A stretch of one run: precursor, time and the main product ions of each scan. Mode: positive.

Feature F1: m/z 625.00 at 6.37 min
Ion m/z	579.334	566.360	565.356	537.303	536.312	535.310	523.334	522.333	521.330	493.170	491.283	477.304	419.326	395.075	369.196	353.229	293.175	272.239	270.223	266.193	265.109	258.223	254.193	240.176	236.144	222.127	207.066	151.033	149.024	142.123	135.081	128.063	123.081	121.029	112.112	91.055
norm. int.	11.9	7.3	27.5	6.1	5.5	20.8	5.3	24.8	100.0	8.5	13.2	18.1	5.6	22.1	13.6	21.4	7.0	6.5	11.7	6.3	7.4	15.7	11.1	5.2	7.2	5.4	16.4	11.2	41.5	5.6	6.1	5.1	6.1	16.8	22.4	6.2

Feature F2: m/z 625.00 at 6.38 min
Ion m/z	579.337	566.360	565.357	537.307	536.312	535.310	522.334	521.331	491.284	477.304	428.337	420.327	419.327	395.075	369.196	353.230	314.233	293.173	272.239	270.222	266.192	265.108	258.222	254.192	236.144	232.114	222.131	207.066	151.033	149.024	142.123	135.081	123.081	121.029	112.113	91.055
norm. int.	12.7	9.7	35.9	6.0	5.8	22.4	24.4	100.0	11.2	15.7	7.6	6.3	15.0	9.2	16.8	22.2	7.3	7.6	5.7	11.1	6.9	5.9	15.8	10.5	9.2	6.6	6.3	11.2	10.7	26.3	6.3	7.0	6.6	8.1	24.1	6.9

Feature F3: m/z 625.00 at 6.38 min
Ion m/z	579.335	566.359	565.357	537.309	536.313	535.310	522.334	521.331	491.282	477.303	428.338	420.328	419.328	369.196	353.230	335.185	314.234	293.174	272.238	270.223	266.191	265.109	258.222	254.193	237.150	236.145	232.113	222.129	207.066	151.034	149.024	142.123	135.082	123.081	112.113	91.055
norm. int.	13.4	12.1	44.1	5.8	6.6	25.8	25.2	100.0	10.1	15.1	8.7	9.8	28.3	12.5	17.5	6.5	9.7	8.5	5.8	14.5	6.1	5.7	16.5	11.3	5.7	12.6	9.3	7.3	8.1	7.8	15.7	8.6	7.4	7.4	23.7	6.7

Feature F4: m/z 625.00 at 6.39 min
Ion m/z	579.337	566.360	565.357	535.309	522.334	521.331	493.170	491.281	477.304	455.226	428.337	420.328	419.328	405.312	369.196	353.229	351.214	335.185	314.233	293.173	270.222	266.193	258.223	254.192	253.111	237.152	236.144	232.113	230.119	207.066	149.024	142.123	135.081	123.081	112.113	91.055
norm. int.	13.6	15.9	55.3	26.7	24.0	100.0	8.1	9.2	13.8	12.2	11.7	13.5	42.5	7.4	8.8	11.0	7.0	7.2	11.0	8.2	15.6	7.0	18.2	12.8	7.7	7.6	15.5	8.6	7.3	7.4	11.4	11.3	7.6	7.2	26.3	7.0

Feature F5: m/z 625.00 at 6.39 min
Ion m/z	579.336	566.360	565.356	535.309	522.334	521.331	493.170	491.282	477.303	455.226	428.337	420.328	419.328	405.312	353.229	335.184	314.233	291.158	272.238	270.223	266.192	265.109	258.222	254.193	253.111	237.152	236.144	230.119	207.066	149.024	148.040	142.123	135.081	123.081	112.113	91.054
norm. int.	14.3	19.1	67.4	26.3	24.3	100.0	12.9	8.0	11.9	19.6	10.5	12.6	43.1	10.3	8.3	9.0	11.6	7.1	11.1	16.8	7.5	8.8	18.5	12.0	7.6	8.4	17.3	10.5	7.8	10.7	7.9	10.4	8.7	8.1	25.5	7.1

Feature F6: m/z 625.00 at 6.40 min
Ion m/z	579.336	566.360	565.357	536.314	535.310	522.335	521.331	493.170	477.303	455.226	428.338	420.328	419.327	405.313	369.195	365.197	353.230	335.185	316.192	314.233	272.238	270.222	265.109	258.223	254.192	253.112	236.144	230.119	207.067	149.024	148.040	142.123	135.081	123.082	112.113	91.055
norm. int.	14.1	22.5	84.1	7.6	27.8	24.5	100.0	21.7	11.5	24.5	10.9	10.5	34.4	10.6	7.7	7.4	10.6	8.6	7.7	10.3	18.7	17.3	12.0	20.9	12.8	7.2	18.3	10.6	11.0	10.8	8.9	9.2	10.7	8.6	29.4	7.6

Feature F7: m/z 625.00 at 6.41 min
Ion m/z	623.363	579.336	566.359	565.357	536.311	535.309	522.333	521.331	493.169	477.303	461.216	455.225	428.337	419.327	405.312	369.196	353.230	335.185	316.191	314.233	272.238	270.222	266.192	265.109	258.223	254.193	252.176	236.145	230.118	207.066	149.024	142.123	135.081	123.081	112.113	91.055
norm. int.	7.9	15.7	25.5	97.6	7.8	29.2	23.7	100.0	29.1	9.9	10.1	19.3	7.9	22.2	8.7	10.8	15.1	8.7	9.6	7.5	27.7	19.0	7.8	15.2	21.5	13.6	7.5	16.0	9.6	11.3	11.3	7.3	10.0	9.0	30.1	8.1

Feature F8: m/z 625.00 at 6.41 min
Ion m/z	623.362	579.335	567.360	566.360	565.357	536.314	535.310	522.334	521.331	494.176	493.170	477.304	461.217	455.226	419.327	391.212	369.196	353.230	349.200	335.185	316.191	291.159	273.240	272.238	270.223	266.191	265.108	258.222	254.192	236.144	207.067	149.024	135.081	123.081	112.113	91.055
norm. int.	8.4	14.9	6.5	28.7	100.0	7.4	28.2	22.4	91.7	6.6	32.2	7.4	14.1	10.8	9.6	7.8	11.6	14.8	6.9	7.7	7.7	6.8	8.5	31.4	18.9	7.7	15.7	21.2	12.5	11.3	11.9	10.5	11.8	9.7	28.9	8.5

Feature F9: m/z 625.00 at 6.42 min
Ion m/z	623.363	581.332	579.336	567.362	566.360	565.357	537.306	536.315	535.310	522.334	521.331	493.170	461.218	391.211	369.195	353.229	349.200	347.185	335.186	291.158	273.238	272.238	270.222	266.192	265.108	258.222	254.191	236.144	207.066	149.024	135.081	123.081	119.085	115.055	112.113	91.055
norm. int.	8.3	6.2	13.6	6.1	27.4	100.0	6.3	6.7	23.5	20.3	77.8	25.3	14.2	6.3	9.1	12.7	6.1	5.8	6.8	6.9	10.0	28.8	18.4	7.6	14.1	18.3	10.2	7.5	10.6	10.1	10.2	7.6	6.0	5.8	25.5	6.7

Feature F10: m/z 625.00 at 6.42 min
Ion m/z	623.361	579.336	567.363	566.361	565.357	536.312	535.310	522.334	521.331	493.170	461.217	407.238	393.226	391.212	353.229	351.216	349.199	347.184	293.174	291.159	273.237	272.238	270.223	266.193	265.109	258.223	254.192	207.066	149.024	135.081	123.081	119.086	115.055	114.092	112.113	91.055
norm. int.	8.7	12.8	5.7	27.0	100.0	6.4	23.6	17.3	68.0	21.4	11.4	5.5	5.6	6.1	9.5	5.7	5.6	6.0	6.5	6.9	12.0	23.8	17.7	9.0	13.3	19.8	11.2	9.9	9.1	9.4	7.5	5.5	5.8	5.9	24.1	7.1

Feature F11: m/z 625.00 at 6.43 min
Ion m/z	623.362	601.320	581.331	579.336	567.360	566.359	565.357	536.314	535.309	522.334	521.330	493.169	461.217	393.224	391.211	353.229	351.214	349.199	335.185	293.173	291.157	273.235	272.238	270.222	266.191	265.108	258.222	254.192	207.066	149.023	135.081	123.081	119.086	115.055	112.113	91.054
norm. int.	8.1	6.9	6.2	12.9	6.1	26.0	100.0	6.2	23.0	16.0	59.0	15.1	7.7	5.3	5.7	5.9	5.3	5.6	5.3	6.4	5.4	16.4	17.8	15.2	9.2	10.5	18.0	10.0	8.6	8.2	8.4	7.5	5.9	6.1	23.9	5.8

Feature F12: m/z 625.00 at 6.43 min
Ion m/z	623.361	609.381	601.321	581.331	579.335	567.362	566.360	565.356	536.314	535.309	522.335	521.330	493.169	391.208	349.198	347.182	335.184	293.173	291.159	273.235	272.238	270.222	266.192	265.109	258.222	254.192	207.066	191.154	149.024	135.081	123.081	119.086	115.055	112.113	105.070	91.055
norm. int.	8.4	5.0	9.4	5.9	13.2	5.8	28.0	100.0	4.9	19.6	13.4	55.9	9.7	5.0	5.1	4.7	5.5	5.8	4.6	16.9	13.4	15.1	9.3	9.1	17.4	10.7	7.5	4.8	7.0	7.8	7.1	5.4	5.6	21.9	5.0	6.3

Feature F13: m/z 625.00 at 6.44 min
Ion m/z	623.362	609.381	601.321	581.334	579.335	567.361	566.360	565.357	535.309	522.334	521.331	519.388	493.171	449.170	391.212	349.200	335.183	293.174	273.234	272.238	270.223	266.192	265.110	258.222	254.192	240.176	234.113	207.066	149.024	135.081	123.081	119.086	115.055	112.113	105.070	91.054
norm. int.	8.8	6.2	10.2	5.4	13.1	5.7	27.8	100.0	17.8	12.3	48.7	6.2	6.5	6.5	4.8	5.2	5.0	6.3	13.7	9.5	15.0	9.5	6.7	17.5	9.2	5.1	8.0	7.1	7.1	7.6	6.5	5.4	5.0	20.2	4.8	5.9

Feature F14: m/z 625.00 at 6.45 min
Ion m/z	623.362	609.383	601.321	581.334	579.336	567.362	566.360	565.357	535.310	522.334	521.330	519.389	493.171	449.170	349.200	347.186	335.184	293.176	291.159	273.234	272.238	270.223	266.193	265.109	258.223	254.194	240.175	234.114	207.066	149.024	135.082	123.081	115.055	112.113	105.070	91.055
norm. int.	9.4	11.2	7.4	5.9	12.7	5.8	27.1	100.0	15.2	11.0	43.8	10.7	5.4	13.0	5.1	5.0	6.3	5.7	5.2	9.8	8.0	14.3	8.1	5.7	18.4	10.0	5.7	13.8	7.0	7.3	7.4	6.9	5.2	21.9	5.0	5.9

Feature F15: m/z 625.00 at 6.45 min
Ion m/z	623.362	609.382	601.321	581.333	579.335	567.360	566.360	565.357	535.309	522.334	521.330	519.388	493.170	449.170	351.215	349.199	335.184	291.158	273.235	272.238	270.222	268.207	266.191	265.109	258.223	254.193	240.175	234.114	207.066	173.096	149.024	135.081	123.081	119.086	112.112	91.055
norm. int.	9.5	16.4	5.1	5.9	14.1	5.9	27.1	100.0	14.1	10.8	39.2	15.1	5.2	18.8	5.1	5.2	5.9	5.6	6.2	6.0	14.6	5.4	6.8	5.8	19.7	9.9	5.2	21.2	7.8	5.5	8.8	7.7	6.7	5.1	21.9	6.2

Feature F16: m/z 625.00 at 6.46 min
Ion m/z	623.361	610.385	609.382	581.330	579.336	567.361	566.359	565.356	535.309	522.334	521.330	519.388	493.170	450.173	449.170	428.331	351.217	349.199	347.185	335.186	291.157	272.237	270.222	268.207	266.191	265.110	258.222	254.193	234.113	207.067	173.097	149.024	135.081	123.081	112.113	91.055
norm. int.	9.2	6.7	21.8	6.0	15.3	6.4	27.1	100.0	13.6	9.0	37.0	14.5	7.3	5.2	22.9	5.4	4.8	5.6	5.5	6.2	5.7	7.1	16.2	6.8	7.0	6.6	18.8	11.4	24.0	7.6	5.0	9.7	7.8	7.2	22.3	5.8

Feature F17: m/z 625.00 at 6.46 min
Ion m/z	623.362	610.386	609.382	579.336	567.362	566.360	565.357	535.309	530.269	522.334	521.330	519.388	508.286	493.168	449.170	428.329	407.240	351.216	349.199	347.183	303.205	272.237	270.222	268.206	266.191	265.108	258.222	254.193	234.114	207.066	182.118	149.024	135.082	123.081	112.113	91.055
norm. int.	10.3	8.5	27.3	16.9	6.2	26.2	100.0	12.0	6.2	7.6	31.5	10.4	6.8	8.3	18.4	7.7	6.0	6.0	5.6	5.8	6.5	6.9	16.5	7.8	7.0	6.1	20.1	12.6	18.3	7.8	6.6	9.6	7.4	7.5	22.1	5.6

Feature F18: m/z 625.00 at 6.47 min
Ion m/z	623.362	610.386	609.381	581.335	580.339	579.334	567.361	566.359	565.356	535.308	530.267	522.333	521.329	519.386	508.285	493.170	449.170	428.329	349.201	347.182	303.204	272.238	270.222	268.206	266.192	265.108	258.222	254.193	234.114	207.066	182.118	149.024	135.081	123.081	112.112	91.055
norm. int.	10.2	10.1	34.4	5.8	5.9	17.6	6.3	28.1	100.0	11.5	8.4	7.0	28.4	5.7	9.4	9.6	12.2	11.2	6.2	6.2	8.9	7.4	19.1	7.3	7.9	7.5	20.5	15.7	13.0	7.8	9.9	10.6	6.6	7.4	22.8	5.9

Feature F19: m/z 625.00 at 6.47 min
Ion m/z	623.361	610.386	609.383	581.333	579.336	571.181	567.362	566.359	565.356	535.307	530.269	522.331	521.329	508.285	493.170	449.171	428.329	351.215	349.200	347.185	303.205	272.238	270.222	268.206	266.192	265.109	258.223	254.193	234.116	207.066	182.118	149.024	135.081	123.081	112.113	91.055
norm. int.	10.9	13.2	42.4	6.6	20.0	8.8	6.0	26.8	100.0	10.5	10.2	5.9	25.4	12.1	8.3	6.0	12.1	6.7	6.7	7.4	8.1	7.9	18.4	7.9	8.6	6.6	21.2	15.9	8.3	8.2	9.9	9.6	7.2	7.9	24.0	6.1

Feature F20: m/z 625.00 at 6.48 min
Ion m/z	623.362	610.386	609.382	581.335	579.335	571.180	567.362	566.359	565.357	535.310	530.267	522.333	521.330	508.286	493.169	461.270	428.328	391.209	351.214	349.199	347.184	335.186	303.204	272.238	270.222	268.206	266.192	258.222	254.193	207.066	182.118	149.024	135.082	123.081	112.113	91.055
norm. int.	12.2	15.1	52.9	7.3	20.9	10.1	6.5	27.3	100.0	9.1	8.2	6.6	23.3	9.8	6.4	6.6	9.8	6.9	7.2	6.9	7.4	6.5	7.5	8.7	20.5	7.3	10.2	23.3	17.6	9.1	7.1	10.0	8.3	8.9	26.3	6.9

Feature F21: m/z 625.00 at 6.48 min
Ion m/z	623.362	610.386	609.382	581.333	580.339	579.335	571.179	567.361	566.360	565.357	535.307	521.330	520.371	508.287	461.271	455.226	428.330	391.210	349.200	347.185	335.183	272.237	270.222	268.206	266.192	265.108	258.222	254.192	207.066	149.024	135.081	123.081	115.055	114.092	112.113	91.055
norm. int.	12.3	17.0	60.6	6.6	6.1	21.5	8.7	6.0	27.4	100.0	7.6	20.0	6.4	6.4	6.8	20.3	6.9	6.7	8.2	8.3	6.4	10.0	22.6	8.0	9.5	7.6	23.2	17.9	10.7	10.4	8.6	9.0	5.9	5.9	27.2	6.6

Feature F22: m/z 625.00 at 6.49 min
Ion m/z	623.361	610.386	609.383	581.331	580.338	579.336	566.359	565.357	535.309	521.330	520.372	461.270	456.230	455.226	421.220	391.210	351.217	349.200	347.183	335.183	272.238	270.223	268.207	266.193	265.109	258.222	254.192	207.066	149.024	135.081	123.081	115.055	112.113	107.086	105.070	91.055
norm. int.	13.5	21.4	72.7	6.7	7.1	21.7	28.2	100.0	7.6	17.7	9.3	6.9	10.0	43.0	6.2	7.1	6.5	8.7	7.9	7.0	11.5	24.8	7.2	10.6	9.0	23.6	18.1	12.9	13.3	9.9	9.3	6.1	29.4	6.2	6.7	7.1

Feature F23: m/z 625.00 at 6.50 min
Ion m/z	623.362	610.387	609.383	580.338	579.336	566.360	565.357	535.308	521.330	520.372	471.191	461.272	461.143	456.230	455.226	391.211	351.216	349.199	347.184	284.237	272.238	270.223	268.207	266.192	265.108	258.222	254.192	207.066	171.105	149.024	135.081	125.097	123.081	115.055	112.113	91.055
norm. int.	13.8	25.1	84.5	7.1	22.4	26.0	100.0	7.6	17.5	8.9	7.1	7.4	8.1	13.2	59.5	7.6	8.8	10.5	7.5	6.7	13.4	26.1	7.4	10.8	11.7	24.1	18.7	14.8	8.6	18.1	12.3	7.8	8.8	7.3	28.7	8.1

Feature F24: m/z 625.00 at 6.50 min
Ion m/z	623.363	611.388	610.385	609.382	581.334	579.336	566.360	565.356	521.330	520.374	471.192	461.271	461.143	456.230	455.226	393.223	351.218	349.198	347.185	341.067	335.184	284.237	272.238	270.222	266.192	265.108	258.222	254.192	207.066	171.104	149.024	135.081	125.097	123.081	112.112	91.055
norm. int.	15.7	7.5	28.1	100.0	7.6	23.4	27.2	99.0	17.1	8.4	7.9	11.3	15.8	14.4	61.9	7.4	7.9	11.4	8.6	7.4	8.2	7.4	16.2	28.8	11.5	17.1	25.4	19.0	19.8	8.6	27.1	17.0	8.5	10.7	32.0	8.7

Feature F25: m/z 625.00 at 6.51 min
Ion m/z	623.361	611.386	610.386	609.383	579.335	566.360	565.356	541.169	521.329	461.270	461.143	456.230	455.226	407.210	393.225	391.210	351.217	349.198	347.185	341.066	335.184	289.190	272.238	270.222	266.191	265.108	258.222	254.191	207.066	149.024	135.081	123.081	115.055	112.112	105.070	91.055
norm. int.	15.2	6.8	30.4	100.0	21.5	24.4	89.6	16.5	14.2	10.3	18.8	9.5	39.7	7.4	8.4	6.8	9.2	11.3	7.3	9.1	8.1	7.9	14.7	27.2	10.9	19.6	22.3	17.6	20.8	29.6	17.3	9.9	7.2	28.7	6.8	8.5

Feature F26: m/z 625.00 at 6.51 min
Ion m/z	623.361	611.385	610.386	609.382	579.336	566.359	565.356	542.173	541.169	521.329	461.270	461.143	455.226	407.239	393.223	373.218	349.199	341.067	335.183	289.188	272.238	270.222	266.192	265.108	258.223	254.192	207.066	149.024	135.081	123.081	119.086	115.054	112.113	105.070	100.113	91.055
norm. int.	13.4	6.5	29.7	100.0	19.7	19.8	75.9	7.3	31.2	12.3	9.2	16.6	19.4	7.9	7.1	7.3	12.3	7.3	7.4	6.9	12.6	24.0	10.3	20.2	20.6	16.3	20.6	29.2	17.4	9.0	6.3	6.9	29.3	6.5	6.5	9.0

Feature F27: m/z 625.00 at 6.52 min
Ion m/z	623.361	611.387	610.386	609.382	579.335	566.360	565.356	542.172	541.168	521.329	461.269	461.143	455.226	407.240	393.224	391.210	373.219	351.214	349.198	335.184	289.188	280.207	272.237	270.222	268.206	266.191	265.108	258.222	254.192	207.066	149.024	135.081	123.081	115.055	112.112	91.055
norm. int.	13.5	7.6	29.8	100.0	18.6	18.0	66.4	11.3	44.9	10.2	7.3	13.9	9.3	6.8	7.1	6.1	9.0	6.2	11.5	6.9	7.6	8.0	11.8	22.3	6.1	10.1	21.2	18.2	16.0	20.9	28.2	15.5	9.5	6.4	26.2	8.5

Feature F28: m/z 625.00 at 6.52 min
Ion m/z	623.360	611.386	610.386	609.382	579.335	566.359	565.356	542.172	541.169	521.329	461.268	461.144	453.117	407.240	393.225	373.217	351.215	349.199	335.185	289.188	280.207	272.237	270.222	266.191	265.108	258.222	254.191	229.048	207.066	175.016	149.024	135.081	123.081	119.086	112.112	91.055
norm. int.	13.1	6.6	28.7	100.0	17.1	16.7	58.4	15.0	58.9	9.0	8.2	15.6	7.3	6.9	6.3	10.6	7.1	10.7	7.5	5.9	20.1	12.2	22.1	9.9	23.7	19.7	15.7	8.8	25.0	7.8	33.5	14.4	9.3	6.0	26.7	8.4

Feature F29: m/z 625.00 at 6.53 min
Ion m/z	623.360	611.387	610.386	609.382	579.336	566.359	565.356	542.172	541.169	521.327	461.270	461.142	453.116	393.225	373.219	349.199	347.184	281.210	280.207	272.237	270.222	268.207	266.192	265.108	258.222	256.207	254.192	229.048	207.066	175.016	149.024	135.081	123.081	115.054	112.113	91.054
norm. int.	13.2	6.9	29.1	100.0	15.5	14.1	54.9	13.8	59.0	6.3	8.7	19.5	15.2	7.3	13.2	10.3	5.9	8.1	34.7	12.0	23.4	6.2	9.7	26.3	21.0	6.8	15.6	15.7	35.0	9.0	42.1	11.3	8.2	6.1	26.2	8.6

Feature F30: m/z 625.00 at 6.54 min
Ion m/z	623.361	611.387	610.386	609.382	579.334	566.360	565.356	542.172	541.168	521.326	461.268	461.142	453.116	407.241	393.226	373.218	351.213	349.197	281.210	280.207	272.238	270.222	268.207	266.190	265.108	258.223	254.192	229.048	207.066	175.016	149.024	135.081	123.081	121.030	112.112	91.054
norm. int.	14.7	7.9	30.4	100.0	13.6	13.6	50.4	12.0	52.0	6.8	9.3	30.8	24.0	6.8	6.4	17.5	6.3	8.9	10.2	47.9	12.4	22.4	7.4	7.9	31.7	21.0	13.8	23.8	46.4	7.0	55.6	11.4	8.1	6.7	25.6	8.5

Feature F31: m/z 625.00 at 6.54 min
Ion m/z	623.362	611.389	610.386	609.383	579.335	566.360	565.357	542.175	541.169	462.146	461.267	461.143	453.117	407.243	393.225	373.219	351.215	349.200	281.210	280.207	272.238	270.223	268.206	266.192	265.108	258.222	254.192	229.048	207.066	189.057	149.024	135.081	123.081	115.054	112.113	91.055
norm. int.	15.3	6.7	27.4	100.0	12.5	11.2	45.4	10.0	38.4	9.4	8.5	46.4	30.1	6.4	6.6	22.4	6.3	9.7	9.2	42.2	13.5	22.8	8.8	8.4	34.9	20.6	14.5	27.7	54.8	7.1	63.4	11.3	9.2	6.6	27.1	8.3

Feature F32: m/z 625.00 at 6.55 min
Ion m/z	623.361	610.386	609.382	579.334	566.360	565.356	542.172	541.169	462.146	461.268	461.143	453.117	451.232	373.220	351.215	349.199	281.209	280.207	277.072	272.237	270.222	268.207	266.192	265.108	258.223	254.192	229.048	208.069	207.066	189.056	149.024	135.081	123.082	121.030	112.113	91.054
norm. int.	16.2	30.2	100.0	11.9	11.9	44.2	7.8	32.9	10.8	10.9	56.9	28.1	7.3	29.1	6.8	9.4	7.1	31.6	6.7	13.3	23.0	10.3	9.2	42.3	18.3	13.1	26.6	6.8	58.2	8.5	62.7	14.6	10.7	7.6	28.9	8.5

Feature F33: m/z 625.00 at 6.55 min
Ion m/z	623.363	611.385	610.386	609.383	579.335	566.357	565.356	542.173	541.169	462.147	461.267	461.143	453.117	451.231	374.222	373.220	351.215	349.197	286.090	280.207	277.072	272.237	270.222	268.207	266.192	265.108	258.222	254.191	229.048	207.066	189.055	149.024	135.081	123.083	112.113	91.055
norm. int.	16.7	6.9	29.5	100.0	10.6	10.7	39.8	8.3	33.3	12.6	10.4	61.8	21.5	6.9	8.3	39.1	7.6	11.0	9.4	20.8	7.6	13.1	21.5	13.2	9.6	42.3	16.6	12.4	20.0	52.9	8.7	56.5	19.5	10.9	30.3	8.9

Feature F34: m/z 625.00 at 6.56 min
Ion m/z	623.361	610.386	609.383	579.336	566.360	565.356	542.174	541.170	517.242	462.146	461.268	461.143	453.117	374.222	373.220	351.214	349.200	287.249	286.091	280.206	277.071	272.238	270.222	268.207	266.192	265.108	258.222	254.191	229.049	207.066	189.056	149.024	135.081	123.082	112.112	91.054
norm. int.	16.4	26.9	100.0	9.2	10.4	36.7	9.4	38.5	7.0	10.8	9.3	56.6	13.0	8.5	46.7	8.4	12.4	10.1	13.8	11.7	7.1	14.3	20.0	13.0	10.6	40.8	15.2	11.5	13.3	42.0	8.5	44.7	23.6	9.5	26.5	7.1

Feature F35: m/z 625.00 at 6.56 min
Ion m/z	623.360	610.386	609.382	579.334	566.359	565.355	542.172	541.169	517.241	462.145	461.268	461.142	453.117	407.241	374.224	373.220	351.214	349.198	287.249	286.090	272.238	270.222	268.206	266.192	265.108	258.222	254.192	229.048	207.066	189.057	149.024	135.081	123.083	115.054	112.112	91.055
norm. int.	17.2	30.1	100.0	9.2	10.3	34.4	11.1	44.0	10.8	9.4	9.2	47.2	8.0	7.4	10.7	56.0	7.5	11.9	14.0	13.5	14.7	19.2	13.5	12.4	35.3	16.0	11.2	11.2	40.6	8.5	40.7	28.9	12.2	7.1	29.6	7.6

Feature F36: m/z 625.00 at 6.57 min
Ion m/z	623.360	610.386	609.382	579.334	569.128	566.359	565.356	542.173	541.169	517.242	462.147	461.267	461.143	453.117	374.223	373.220	351.214	349.198	287.249	286.091	272.238	270.222	268.207	266.191	265.108	258.223	254.193	229.048	207.066	149.024	135.081	123.084	115.055	112.112	105.035	91.055
norm. int.	19.5	29.8	100.0	9.7	11.9	9.7	34.7	11.2	45.2	14.5	9.1	10.5	47.2	9.1	12.9	69.2	9.7	13.7	13.8	11.2	18.3	21.7	13.1	14.0	36.0	17.3	14.1	12.7	44.0	42.0	33.2	14.0	8.7	30.9	9.9	8.9

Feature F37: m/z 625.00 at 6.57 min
Ion m/z	623.363	610.387	609.383	569.127	566.362	565.356	541.169	517.243	462.147	461.270	461.143	453.117	374.225	373.220	351.216	349.198	287.250	284.238	282.223	272.238	270.223	268.206	266.191	265.108	258.223	254.193	229.048	207.066	189.057	172.171	149.024	135.081	123.083	112.113	105.034	91.055
norm. int.	18.6	29.5	100.0	11.1	8.8	33.0	36.4	15.1	9.9	10.5	50.6	13.4	13.8	78.0	10.6	13.6	9.9	9.9	11.7	19.1	21.9	13.0	13.6	37.6	18.8	16.3	15.0	48.7	9.2	12.2	50.0	28.2	14.4	32.7	8.5	9.1

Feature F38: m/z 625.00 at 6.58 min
Ion m/z	623.361	610.386	609.383	569.129	565.355	541.169	517.243	462.146	461.266	461.143	453.116	416.316	374.224	373.220	351.214	349.199	284.237	282.222	277.072	272.238	270.222	268.207	266.192	265.108	258.223	254.192	229.048	207.066	189.056	172.170	149.024	135.081	123.081	115.055	112.112	105.034
norm. int.	19.8	31.6	100.0	10.2	30.3	24.0	14.5	14.8	12.2	70.9	21.1	16.6	19.3	98.9	10.4	14.4	11.8	33.3	9.4	19.9	25.4	12.7	15.6	50.0	19.5	16.3	20.3	61.4	13.0	15.4	64.7	24.5	13.0	9.8	34.9	9.4

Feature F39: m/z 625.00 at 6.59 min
Ion m/z	623.361	610.386	609.382	565.355	541.169	462.146	461.267	461.142	453.117	416.316	407.205	379.210	374.224	373.220	351.215	349.198	284.237	283.227	282.222	277.071	272.238	270.222	268.207	266.192	265.108	258.222	254.193	229.048	207.066	189.056	172.170	149.024	135.081	123.081	112.112	91.055
norm. int.	16.9	24.5	83.1	23.0	13.0	14.9	11.5	77.1	19.4	21.7	9.6	9.9	18.6	100.0	9.4	12.8	11.3	11.1	53.4	10.0	18.0	21.7	10.7	13.6	51.2	16.2	16.5	16.6	57.4	12.6	11.9	60.2	14.0	11.3	29.8	9.3

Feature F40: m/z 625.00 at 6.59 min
Ion m/z	623.362	610.386	609.382	565.357	541.169	462.147	461.267	461.143	453.116	421.152	416.317	407.206	379.210	374.224	373.220	349.200	335.183	284.236	283.226	282.223	277.072	272.238	270.222	268.207	266.192	266.110	265.108	258.223	254.193	229.048	207.066	189.056	149.024	135.082	123.081	112.112
norm. int.	14.7	21.4	72.9	18.1	11.4	17.8	10.7	85.8	14.6	9.2	23.3	11.3	10.1	17.7	100.0	11.2	8.8	10.5	14.5	67.7	11.2	17.7	21.7	10.4	13.5	9.2	55.2	15.7	14.4	12.3	56.2	12.3	54.9	12.6	9.0	28.4

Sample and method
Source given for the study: cover crops
Preparation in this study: Root exudates from hydroponic cultures; Acquity UPLC (T3 column) with Xevo G2-XS Q-TOF, positive mode, DIA acquisition.
Sample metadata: material: root exudate; setting: hydroponic; method: UPLC T3 column, positive mode, Q-TOF DIA
Project: CoverCrop RootExudates LCMS/MS DIA
